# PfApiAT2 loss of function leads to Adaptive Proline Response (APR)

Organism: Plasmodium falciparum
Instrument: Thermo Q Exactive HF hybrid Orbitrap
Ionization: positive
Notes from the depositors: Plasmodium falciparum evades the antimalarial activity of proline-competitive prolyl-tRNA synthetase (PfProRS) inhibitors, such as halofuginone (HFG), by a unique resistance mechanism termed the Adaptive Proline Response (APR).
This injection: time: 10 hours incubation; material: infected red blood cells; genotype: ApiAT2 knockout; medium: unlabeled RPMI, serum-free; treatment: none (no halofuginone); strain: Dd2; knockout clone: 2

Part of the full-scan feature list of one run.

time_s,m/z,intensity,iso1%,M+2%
913,125.986,8.4e5,-,-
913,186.213,5.3e5,-,-
913,118.086,1.1e6,-,-
913,124.087,3.4e5,-,-
913,187.218,2.8e5,-,-
913,797.315,2.4e5,-,-
914,757.301,3.4e5,-,-
916,187.218,2.5e5,-,-
916,72.081,4.7e5,-,-
917,757.499,2.9e5,-,-
917,114.092,4.0e5,-,-
918,186.214,3.8e5,-,-
918,124.087,3.0e5,-,-
918,797.053,3.2e5,-,-
918,186.213,5.4e5,-,-
918,757.247,2.5e5,-,-
918,217.088,2.9e5,-,-
919,757.299,5.3e5,-,-
919,125.986,9.3e5,-,-
919,72.081,5.4e5,-,-
920,187.218,2.5e5,-,-
921,217.107,5.3e5,-,-
921,124.087,2.9e5,-,-
923,118.086,1.0e6,-,-
923,797.210,3.2e5,-,-
923,216.096,2.4e5,-,-
924,186.228,5.0e5,-,-
924,141.958,1.9e6,4,-
924,118.086,1.1e6,-,-
924,186.213,5.1e5,-,-
924,797.157,3.1e5,-,-
925,187.218,2.6e5,-,-
925,118.086,1.0e6,-,-
926,797.052,2.9e5,-,-
926,124.087,2.8e5,-,-
926,72.081,5.2e5,-,-
927,118.086,1.0e6,-,-
927,187.218,2.6e5,-,-
927,247.166,7.7e5,-,-
928,118.086,9.7e5,-,-
928,215.088,2.5e5,-,-
928,187.218,2.5e5,-,-
929,72.081,5.2e5,-,-
929,186.213,4.9e5,-,-
929,757.297,2.4e5,-,-
929,796.998,2.7e5,-,-
930,118.086,9.9e5,-,-
932,186.213,5.5e5,-,-
933,216.096,2.5e5,-,-
933,186.213,5.3e5,-,-
933,757.351,3.1e5,-,-
933,187.218,2.6e5,-,-
933,721.286,2.6e5,-,-
934,186.215,5.2e5,-,-
935,796.947,2.7e5,-,-
935,797.053,2.9e5,-,-
936,84.960,4.3e5,-,-
936,144.982,6.3e5,-,-
937,163.133,1.6e6,-,-
937,182.985,1.4e6,-,-
937,118.086,1.0e6,-,-
938,187.218,2.7e5,-,-
938,757.351,2.6e5,-,-
938,124.087,2.8e5,-,-
938,72.081,5.4e5,-,-
939,186.213,5.1e5,-,-
939,757.300,2.5e5,-,-
939,797.207,2.6e5,-,-
939,757.250,2.5e5,-,-
940,124.087,3.1e5,-,-
940,83.060,3.6e5,-,-
941,216.085,2.5e6,-,-
941,757.400,2.4e5,-,-
941,215.088,2.8e5,-,-
942,187.218,3.0e5,-,-
942,118.086,1.1e6,-,-
943,757.248,2.5e5,-,-
943,125.986,9.3e5,-,-
943,158.154,4.3e5,-,-
944,187.218,2.6e5,-,-
945,797.158,2.6e5,-,-
945,118.086,1.1e6,-,-
947,124.087,3.0e5,-,-
947,118.086,1.1e6,-,-
947,797.001,3.5e5,-,-
949,118.086,1.1e6,-,-
949,125.986,9.7e5,-,-
949,187.218,2.9e5,-,-
950,797.052,2.5e5,-,-
950,159.969,7.4e5,-,-
950,797.210,2.7e5,-,-
951,757.400,2.7e5,-,-
951,186.213,5.9e5,-,-
952,186.213,5.5e5,-,-
952,187.218,2.9e5,-,-
952,215.088,2.9e5,-,-
954,216.096,2.6e5,-,-
954,757.300,2.7e5,-,-
954,187.218,2.6e5,-,-
955,797.000,3.3e5,-,-
955,118.065,7.2e5,-,-
955,124.087,3.3e5,-,-
956,141.000,2.1e6,-,-
956,118.086,1.1e6,-,-
956,757.250,4.3e5,-,-
956,186.213,5.6e5,-,-
957,163.133,1.5e6,-,-
957,83.060,3.3e5,-,-
958,187.218,2.8e5,-,-
958,125.986,8.9e5,-,-
958,144.982,6.9e5,-,-
959,125.986,8.1e5,-,-
